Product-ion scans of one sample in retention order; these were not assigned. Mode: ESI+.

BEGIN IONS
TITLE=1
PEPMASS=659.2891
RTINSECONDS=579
171.0891 1
391.1579 2
393.1664 1
433.9978 1
528.8107 1
535.9504 1
583.2444 1
616.2491 1
657.1686 1
659.2871 100
END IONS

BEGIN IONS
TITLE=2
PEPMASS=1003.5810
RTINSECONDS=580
367.2870 11
368.2840 4
659.2870 100
660.2903 43
661.2961 7
662.2985 5
677.2949 7
828.4275 5
END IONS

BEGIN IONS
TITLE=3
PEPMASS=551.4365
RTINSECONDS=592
258.2531 22
294.2363 28
295.1940 53
296.1937 27
313.2067 67
314.2086 21
317.2069 21
331.2174 70
404.3472 26
413.3454 100
413.8524 32
422.3510 37
426.3232 36
551.4324 25
END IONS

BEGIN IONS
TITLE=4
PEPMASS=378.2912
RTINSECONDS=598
112.0287 21
131.0018 8
149.0121 2
223.0501 10
245.1581 6
246.1657 3
295.1923 2
313.2091 3
323.2253 6
331.2173 2
341.2385 14
342.2338 3
359.2451 11
378.2904 100
END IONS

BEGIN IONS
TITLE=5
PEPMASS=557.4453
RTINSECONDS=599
112.0280 35
223.0494 16
245.1580 24
323.2264 5
341.2353 4
359.2477 6
378.2888 100
378.7912 54
379.2906 16
380.2911 6
415.2704 7
557.4423 31
END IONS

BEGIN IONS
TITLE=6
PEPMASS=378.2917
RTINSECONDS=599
112.0283 55
121.0339 4
131.0016 17
149.0108 9
223.0494 20
224.0535 3
245.1586 11
323.2251 8
324.2267 5
341.2372 22
342.2388 3
359.2464 16
378.2899 100
END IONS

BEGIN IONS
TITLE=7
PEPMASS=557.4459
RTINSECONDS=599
112.0279 20
223.0499 11
245.1592 26
323.2273 4
341.2378 7
378.2897 100
378.7910 39
379.2930 14
415.2747 5
433.2870 5
557.4423 25
END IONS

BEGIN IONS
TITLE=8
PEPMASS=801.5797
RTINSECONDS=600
184.0754 27
323.2249 29
341.2339 100
342.2404 17
359.2445 35
360.2466 17
397.2641 22
415.2697 19
443.2670 100
444.2701 17
461.2756 16
681.5488 21
755.5681 30
801.5771 23
END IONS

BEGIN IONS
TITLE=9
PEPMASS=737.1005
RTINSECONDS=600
245.1590 6
378.2891 14
378.7922 7
381.2988 100
382.3022 19
557.4427 12
557.9455 7
END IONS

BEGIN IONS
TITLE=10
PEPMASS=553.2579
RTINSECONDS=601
88.0226 7
112.0278 32
130.9992 8
245.1598 8
341.2314 7
359.2436 17
378.2896 100
378.7921 32
379.2838 7
412.1266 7
412.7839 9
415.8653 7
550.6240 8
553.2516 24
END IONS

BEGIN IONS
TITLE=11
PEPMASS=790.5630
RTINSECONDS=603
184.0741 100
185.0772 18
238.1584 4
575.7108 4
607.9919 5
787.6089 6
787.9124 5
788.6191 13
790.5566 15
END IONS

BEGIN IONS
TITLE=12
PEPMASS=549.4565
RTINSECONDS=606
123.0391 9
189.0654 8
207.0688 15
370.2986 100
370.8018 39
371.8032 11
378.2943 13
378.7872 12
381.2925 8
399.2930 30
400.2897 14
417.3029 9
521.5076 8
549.4514 20
END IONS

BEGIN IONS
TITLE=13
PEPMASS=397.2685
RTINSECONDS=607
112.0276 11
131.0012 5
149.0121 6
223.0486 13
245.1576 4
323.2260 7
341.2359 17
359.2461 10
378.2897 100
378.7910 54
379.2896 9
380.2872 4
END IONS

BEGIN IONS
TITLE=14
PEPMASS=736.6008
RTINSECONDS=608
378.2905 25
378.7920 10
381.3001 100
382.3017 20
557.4444 16
557.9454 11
558.4465 5
END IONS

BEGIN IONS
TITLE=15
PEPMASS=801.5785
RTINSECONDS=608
323.2264 45
324.2277 12
341.2364 98
342.2411 16
359.2458 53
360.2484 15
397.2648 18
415.2734 19
443.2675 100
444.2685 23
461.2746 12
755.5702 38
756.5707 17
801.5737 40
END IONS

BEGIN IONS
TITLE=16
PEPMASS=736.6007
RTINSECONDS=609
378.2917 31
378.7928 15
379.2932 4
381.3005 100
382.3023 23
557.4446 13
557.9460 9
END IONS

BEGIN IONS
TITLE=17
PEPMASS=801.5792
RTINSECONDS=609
323.2259 71
324.2278 9
341.2380 96
342.2402 21
359.2473 77
360.2523 18
397.2602 19
415.2730 20
443.2686 100
444.2717 28
461.2774 17
755.5707 53
756.5750 21
801.5726 41
END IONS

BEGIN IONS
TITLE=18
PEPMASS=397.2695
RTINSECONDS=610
112.0260 7
131.0030 9
223.0492 7
245.1611 4
323.2254 8
341.2397 16
342.2466 5
359.2481 13
378.2912 100
378.7909 55
379.2928 12
END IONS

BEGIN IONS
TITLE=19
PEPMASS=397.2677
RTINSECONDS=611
112.0267 10
131.0011 8
149.0104 5
223.0502 13
245.1534 6
323.2256 11
341.2362 12
359.2483 10
378.2899 100
378.7903 51
379.2910 12
387.2943 5
END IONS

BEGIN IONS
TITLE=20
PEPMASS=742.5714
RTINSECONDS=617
146.9832 9
184.0737 100
381.3018 10
385.2296 8
421.3427 9
516.7737 8
559.5026 8
603.5383 6
605.5410 16
657.7318 6
740.5643 20
742.5792 6
END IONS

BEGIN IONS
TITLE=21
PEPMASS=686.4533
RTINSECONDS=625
164.0092 5
168.1025 4
462.2834 4
490.7800 4
546.4949 7
548.4722 3
617.3093 4
642.4384 6
644.4621 4
645.4585 8
670.6986 4
683.4136 4
684.4628 3
686.4489 100
END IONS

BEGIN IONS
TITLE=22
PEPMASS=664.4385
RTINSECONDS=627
95.0865 3
184.0710 4
312.2848 4
480.4128 5
495.2677 5
522.4900 14
523.4808 3
524.5051 18
525.5074 7
526.5127 4
552.3268 3
661.5045 3
661.9373 3
664.4382 100
END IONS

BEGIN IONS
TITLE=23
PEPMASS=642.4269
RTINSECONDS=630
471.1061 6
529.8087 3
566.8210 3
639.4026 3
639.9172 6
640.3920 3
642.4229 100
END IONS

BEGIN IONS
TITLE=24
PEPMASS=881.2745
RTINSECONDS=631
116.0545 5
172.1154 20
286.0404 4
471.1054 100
472.1071 19
473.1018 55
474.1072 15
475.0972 14
END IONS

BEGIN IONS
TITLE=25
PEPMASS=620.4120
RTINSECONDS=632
247.2449 5
391.3625 5
617.4622 11
620.4087 100
END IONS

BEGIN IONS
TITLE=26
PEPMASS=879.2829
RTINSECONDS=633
116.0530 7
172.1163 22
286.0346 4
471.1068 100
472.1091 19
473.1047 53
474.1070 12
475.0992 7
END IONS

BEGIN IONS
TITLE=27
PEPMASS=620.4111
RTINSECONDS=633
183.0943 6
413.7328 6
573.2526 6
617.4290 6
617.4655 7
617.9241 5
618.4031 6
618.4701 5
620.4128 100
END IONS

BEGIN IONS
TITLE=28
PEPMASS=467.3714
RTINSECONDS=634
116.0521 48
163.0011 30
172.1168 100
173.1162 42
255.9861 33
286.0354 37
428.8461 23
467.3705 89
END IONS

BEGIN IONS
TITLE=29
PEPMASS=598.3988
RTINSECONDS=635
175.0577 5
437.2890 5
563.6365 5
598.3972 100
END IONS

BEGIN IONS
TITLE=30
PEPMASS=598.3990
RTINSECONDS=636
472.7881 7
596.5975 6
598.3973 100
END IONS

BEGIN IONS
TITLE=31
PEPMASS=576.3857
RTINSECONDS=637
382.2488 6
425.3194 5
532.7980 4
538.4653 5
573.4438 3
574.4041 3
576.3842 100
END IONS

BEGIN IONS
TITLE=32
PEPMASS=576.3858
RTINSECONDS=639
102.0716 3
133.0966 3
313.2086 2
401.3231 2
451.8506 4
482.8038 3
530.7815 3
573.3809 2
573.4376 3
576.3824 100
END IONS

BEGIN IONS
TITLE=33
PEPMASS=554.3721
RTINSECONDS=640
306.8511 4
401.3334 3
486.4417 5
551.3416 3
554.3702 100
END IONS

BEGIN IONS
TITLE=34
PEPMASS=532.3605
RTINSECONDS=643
133.0836 6
199.1230 5
368.2127 4
392.7785 4
402.2652 3
465.2175 4
529.4160 5
532.3597 100
END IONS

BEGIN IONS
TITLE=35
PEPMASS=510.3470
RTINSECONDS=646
124.0719 5
172.1190 5
177.1398 5
334.6514 5
456.3897 5
471.0967 4
499.8721 6
507.3415 15
507.3761 4
507.8353 8
508.3625 7
508.5815 31
510.3451 100
END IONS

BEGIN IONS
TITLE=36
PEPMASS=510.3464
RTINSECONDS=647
133.0871 3
369.2936 5
470.2487 3
508.3727 3
508.5836 19
510.3453 100
END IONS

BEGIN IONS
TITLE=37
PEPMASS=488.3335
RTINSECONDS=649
240.9178 6
241.9249 5
331.2690 7
341.2367 5
440.8292 10
468.5560 8
476.9206 7
485.3904 9
486.3869 5
488.3343 100
END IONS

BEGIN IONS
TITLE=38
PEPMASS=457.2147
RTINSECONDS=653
116.0285 7
142.0659 15
143.0687 9
144.0777 6
170.0692 5
196.0846 13
197.1044 4
220.0907 7
245.0970 5
246.1038 100
247.1052 13
248.1185 6
440.2011 5
457.2129 57
END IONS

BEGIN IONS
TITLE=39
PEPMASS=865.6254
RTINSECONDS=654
389.9953 6
465.2374 5
611.4623 6
614.4907 4
794.5974 7
797.5607 4
862.7236 4
863.1771 5
863.5961 6
865.6212 100
END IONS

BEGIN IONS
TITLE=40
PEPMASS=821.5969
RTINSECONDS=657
111.1177 7
146.9801 8
184.0743 16
381.3779 7
552.5403 4
608.7162 6
638.4784 6
639.5064 7
818.5447 7
819.5753 5
821.5914 100
END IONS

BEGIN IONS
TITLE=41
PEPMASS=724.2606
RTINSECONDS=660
184.0699 7
415.1040 6
417.1010 6
627.1670 7
667.1987 14
668.2053 4
669.2001 8
683.2327 100
684.2380 32
685.2326 39
686.2349 16
724.2612 23
END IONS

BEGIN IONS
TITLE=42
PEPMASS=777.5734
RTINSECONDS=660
161.1062 9
162.1312 6
184.0738 38
307.1905 5
389.3157 6
393.2963 6
467.0211 6
643.2971 13
644.2961 9
756.5407 11
773.5424 6
774.5644 10
775.5569 6
777.5670 100
END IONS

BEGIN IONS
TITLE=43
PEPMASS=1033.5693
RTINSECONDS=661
301.1434 6
413.2661 78
414.2683 29
415.2714 4
643.2923 100
644.2951 46
645.2992 13
646.2938 4
661.2932 6
1033.5736 15
END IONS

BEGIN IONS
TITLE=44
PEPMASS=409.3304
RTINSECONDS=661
124.9982 4
147.1225 5
339.1409 3
348.1439 4
357.1539 8
357.6558 4
359.6565 6
368.6501 7
369.2772 3
371.1535 4
377.6513 4
385.0217 4
406.3217 7
409.3283 100
END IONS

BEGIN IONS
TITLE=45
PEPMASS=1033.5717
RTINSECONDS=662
301.1426 7
409.3334 6
413.2675 81
414.2708 22
643.2922 100
644.2960 43
645.2949 11
646.2959 4
1033.5708 18
END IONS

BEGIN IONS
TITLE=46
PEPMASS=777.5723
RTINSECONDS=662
161.1040 5
184.0740 34
228.1476 7
293.2070 8
340.3726 7
375.1825 5
389.2999 6
409.3269 8
643.2878 43
644.2990 12
757.5489 12
774.2725 7
775.5393 7
777.5685 100
END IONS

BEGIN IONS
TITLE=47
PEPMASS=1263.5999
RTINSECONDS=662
643.2913 100
644.2967 29
645.2928 9
646.3077 10
661.2975 6
1093.1044 5
1263.5897 32
END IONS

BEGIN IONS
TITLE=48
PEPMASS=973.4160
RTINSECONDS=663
288.9170 6
350.1943 7
451.3647 10
622.3105 9
637.3122 5
643.2924 100
644.2961 43
683.2263 15
684.2173 7
685.2348 10
702.9404 8
971.5999 14
971.7750 7
973.4144 10
END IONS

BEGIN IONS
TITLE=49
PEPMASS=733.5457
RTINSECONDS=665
95.0851 4
123.1169 4
184.0685 4
320.2589 4
339.2919 5
393.3083 6
422.3120 5
577.5215 5
578.5203 4
591.5297 6
730.4863 5
730.5826 5
731.5115 4
733.5428 100
END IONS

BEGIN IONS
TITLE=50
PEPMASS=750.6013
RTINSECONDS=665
184.0729 28
301.1422 12
360.3282 5
409.3261 5
413.2676 100
414.2700 26
415.2715 6
484.2695 5
606.5456 5
709.3780 30
710.3916 17
711.3777 15
747.6176 5
748.5814 6
END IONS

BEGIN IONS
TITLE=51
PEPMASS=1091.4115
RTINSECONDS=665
172.1145 10
286.0428 5
466.5401 5
467.5370 7
471.1074 100
472.1057 33
473.1025 55
474.1022 11
475.0959 17
643.3016 5
END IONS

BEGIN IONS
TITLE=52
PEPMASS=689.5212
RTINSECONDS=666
184.0793 4
264.2544 4
282.2897 5
551.5164 3
580.7394 3
689.5158 100
END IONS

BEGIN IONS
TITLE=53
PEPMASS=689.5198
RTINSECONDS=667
80.8985 3
184.0737 9
264.2681 3
265.2780 3
282.2761 2
306.2825 8
313.2607 4
532.5152 3
536.5121 4
550.5120 11
673.5261 4
686.4581 3
686.9571 3
689.5170 100
END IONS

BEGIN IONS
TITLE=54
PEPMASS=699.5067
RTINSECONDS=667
120.9626 12
164.0072 14
306.2797 14
339.2813 16
360.3270 100
361.3259 24
514.4651 11
559.4857 11
560.5010 13
576.4890 16
577.5003 14
656.4573 16
697.5292 34
699.5100 29
END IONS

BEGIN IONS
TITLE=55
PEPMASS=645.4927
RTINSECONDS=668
172.1103 4
507.4465 6
643.2869 7
645.4918 100
END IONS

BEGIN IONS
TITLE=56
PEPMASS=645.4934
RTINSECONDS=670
172.1127 3
358.8358 4
473.0977 3
507.4419 7
508.5084 4
643.2819 7
643.3685 3
645.4923 100
END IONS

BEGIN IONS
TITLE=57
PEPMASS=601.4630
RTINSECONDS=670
282.2293 9
536.1702 9
560.7802 6
601.4609 100
END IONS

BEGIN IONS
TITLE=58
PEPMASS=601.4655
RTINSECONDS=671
422.8137 2
598.4062 4
601.4641 100
END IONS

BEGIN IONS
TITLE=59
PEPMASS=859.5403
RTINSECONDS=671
120.9658 8
181.9520 8
466.5341 16
467.5399 6
522.5839 9
525.1665 8
603.2866 9
604.7255 8
631.3243 37
632.3348 12
659.3605 6
856.1815 17
857.2183 11
859.5388 100
END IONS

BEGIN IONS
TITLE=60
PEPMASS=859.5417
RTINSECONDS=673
466.5312 11
467.5339 5
603.3068 11
631.3316 12
632.3303 8
633.3414 7
723.4931 5
735.4511 6
794.5202 7
855.2101 8
856.2096 8
857.1949 18
857.2770 6
859.5400 100
END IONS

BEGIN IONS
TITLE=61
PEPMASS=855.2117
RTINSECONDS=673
184.0715 46
283.0229 25
466.5300 100
467.5493 40
631.3503 58
659.3591 36
697.4875 23
790.5244 33
851.2484 30
851.5648 29
852.2155 46
852.5590 33
853.5648 36
855.2114 62
END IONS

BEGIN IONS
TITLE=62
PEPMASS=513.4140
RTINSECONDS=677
172.1107 4
382.8326 6
420.8336 5
471.0986 7
495.4476 4
510.5937 4
513.4143 100
END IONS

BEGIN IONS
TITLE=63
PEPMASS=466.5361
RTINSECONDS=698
172.1183 4
242.2890 9
270.3243 4
466.5376 100
END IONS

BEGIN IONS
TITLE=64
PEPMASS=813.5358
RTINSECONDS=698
184.0732 25
264.2622 8
740.6747 7
749.5252 5
810.6257 8
811.5861 5
811.6555 8
811.8319 8
813.5329 100
END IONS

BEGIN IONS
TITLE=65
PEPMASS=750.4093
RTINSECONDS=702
184.0718 8
255.9383 6
680.4368 5
695.3517 4
709.3803 100
710.3823 44
711.3764 33
712.3883 27
713.3909 8
746.5882 6
747.4958 7
747.5989 6
748.4974 6
748.5784 5
END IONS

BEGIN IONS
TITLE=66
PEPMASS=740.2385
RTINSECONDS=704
167.9828 10
198.9751 10
415.0583 10
415.1044 10
433.0800 16
449.0977 16
451.0964 14
469.2833 11
699.2085 100
700.2154 35
701.2077 62
702.2187 13
737.5168 44
738.5288 23
END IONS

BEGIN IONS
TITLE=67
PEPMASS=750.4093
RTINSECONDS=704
184.0749 12
185.0827 5
198.9752 6
273.1695 6
693.3387 7
694.3796 5
709.3789 100
709.4913 6
710.3861 33
711.3865 35
712.3755 22
747.5047 10
747.5538 6
748.6274 7
END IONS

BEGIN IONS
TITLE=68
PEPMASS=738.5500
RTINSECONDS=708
164.0106 3
167.9805 5
184.0721 4
185.9911 8
198.9701 8
203.0512 3
469.2876 5
484.3002 4
558.4890 4
654.2275 4
699.2157 4
735.5182 7
736.4991 4
738.5479 100
END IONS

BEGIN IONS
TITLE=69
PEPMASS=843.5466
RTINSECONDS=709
198.9845 2
405.1366 3
406.1422 2
413.2808 2
568.3623 2
645.6785 2
681.4705 2
710.5569 2
738.5679 3
739.5525 2
839.4523 2
840.0516 2
840.5647 2
843.5408 100
END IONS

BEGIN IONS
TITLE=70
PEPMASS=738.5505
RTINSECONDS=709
146.9802 4
167.9834 3
185.9932 5
248.0146 4
335.3099 4
380.7230 3
469.2735 6
595.5134 3
673.4556 3
680.4269 5
728.4548 4
735.5068 3
736.5593 4
738.5474 100
END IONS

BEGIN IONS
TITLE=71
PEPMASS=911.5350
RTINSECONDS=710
471.6520 8
643.3718 7
683.6815 9
735.4815 8
738.4799 6
780.5502 6
843.5441 100
844.5463 48
845.5457 15
865.5300 8
907.7236 7
909.4363 8
909.7095 8
911.5424 15
END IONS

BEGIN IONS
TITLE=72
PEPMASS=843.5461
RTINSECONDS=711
289.0955 2
347.0933 2
363.0995 2
405.1398 3
406.1402 1
455.3275 1
644.3633 1
681.4960 2
737.5034 1
818.7902 1
839.4385 1
839.5704 1
841.0497 3
843.5442 100
END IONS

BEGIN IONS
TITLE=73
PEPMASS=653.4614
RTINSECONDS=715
120.9672 12
560.7851 5
632.6623 5
650.4799 9
651.4763 11
653.4601 100
END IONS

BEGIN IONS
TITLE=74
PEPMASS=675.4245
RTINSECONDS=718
167.9858 7
184.0683 7
541.3340 5
542.3557 9
583.8068 5
604.0477 7
672.4200 6
673.5048 11
675.4186 100
END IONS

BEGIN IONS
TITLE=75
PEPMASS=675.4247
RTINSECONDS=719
184.0731 5
279.1869 6
536.5029 6
538.5075 5
672.4415 6
673.4926 4
675.4207 100
END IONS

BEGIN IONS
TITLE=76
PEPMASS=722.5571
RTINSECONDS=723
184.0715 8
316.1965 5
541.4794 5
542.4838 3
577.4413 6
578.5333 4
589.7591 5
720.4956 4
722.5569 100
END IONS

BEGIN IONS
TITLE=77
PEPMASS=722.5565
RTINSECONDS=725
184.0730 2
203.0465 4
560.5083 2
591.4860 2
638.7311 2
684.2349 2
685.4506 2
712.7996 2
719.5512 2
720.4456 2
722.5529 100
END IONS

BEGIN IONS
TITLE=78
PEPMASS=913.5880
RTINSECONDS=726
347.0908 3
466.5331 3
631.3260 18
632.3328 5
657.3453 3
659.3635 4
685.3746 10
686.3697 4
696.1364 3
722.5517 3
738.5449 3
751.5096 3
911.7170 4
913.5845 100
END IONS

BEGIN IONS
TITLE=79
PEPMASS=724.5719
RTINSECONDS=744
261.2557 6
401.9207 7
441.2515 8
442.2505 6
523.3211 4
583.3798 6
685.4323 15
720.5854 6
721.4970 4
722.5560 8
724.5697 100
END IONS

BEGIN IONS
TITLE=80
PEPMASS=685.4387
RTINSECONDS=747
280.2652 8
291.8517 8
329.9709 8
381.2411 10
397.0638 8
413.2370 37
414.2403 16
547.4667 40
548.4778 13
617.5067 16
655.4556 17
656.4662 8
681.4715 13
685.4361 100
END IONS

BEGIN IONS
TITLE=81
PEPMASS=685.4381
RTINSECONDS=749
121.0994 5
164.0065 6
203.0123 4
219.2123 4
311.2561 4
347.3273 4
494.1569 4
547.4714 14
548.4774 6
617.5347 5
655.4580 10
656.4619 7
683.4483 5
685.4388 100
END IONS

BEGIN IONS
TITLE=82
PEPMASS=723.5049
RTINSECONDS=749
146.9803 5
427.8505 6
449.2886 6
497.3075 5
523.3139 6
540.4618 7
658.3585 7
684.8837 6
685.4343 100
686.4388 12
687.4636 10
720.3891 6
721.5065 9
723.5022 21
END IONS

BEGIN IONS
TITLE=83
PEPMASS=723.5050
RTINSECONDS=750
198.9941 6
492.8224 5
495.2923 6
656.7593 6
685.3655 5
685.4347 100
686.4355 49
687.4325 13
689.5926 5
720.5732 6
721.4050 5
721.5000 6
721.5865 6
723.4952 30
END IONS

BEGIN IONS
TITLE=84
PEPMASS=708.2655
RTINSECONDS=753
299.0290 8
651.2081 22
652.2084 8
653.2076 11
654.2106 8
667.2397 100
667.7396 19
668.2408 47
668.7407 18
669.2363 55
669.7406 8
670.2374 17
671.2240 9
708.2645 61
END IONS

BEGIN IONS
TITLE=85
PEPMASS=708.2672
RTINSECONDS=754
433.1179 5
611.1676 5
651.2054 21
652.2089 8
653.2041 11
667.2366 100
667.7373 22
668.2370 58
668.7378 24
669.2328 46
669.7380 10
670.2346 13
671.2170 7
708.2613 43
END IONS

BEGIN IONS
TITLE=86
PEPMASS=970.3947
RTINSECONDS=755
667.2362 100
667.7353 55
668.2380 76
668.3459 7
668.4014 10
668.7338 40
669.2359 49
669.7419 16
670.2448 13
676.2475 9
899.5715 9
901.5756 7
966.6071 9
970.3961 25
END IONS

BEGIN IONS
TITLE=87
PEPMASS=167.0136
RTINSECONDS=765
100.9834 6
111.9664 6
124.9704 6
125.9860 100
126.9949 9
133.9792 18
134.9898 6
143.9966 16
145.0021 5
152.9487 6
153.0029 8
157.9397 6
END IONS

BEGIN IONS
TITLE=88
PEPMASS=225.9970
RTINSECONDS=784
104.9574 11
120.9520 11
138.9623 33
141.9565 10
145.9342 10
148.9479 14
156.9749 20
158.9612 9
166.9603 52
174.9868 28
182.9401 13
184.9690 100
186.9670 16
207.9845 24
END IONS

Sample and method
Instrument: maXis
Sample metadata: clinical group: chronic periodontitis; time: day 14 (visit 2); method: C18 reversed-phase UPLC, maXis Q-TOF, positive ESI
Title: Periodontitis
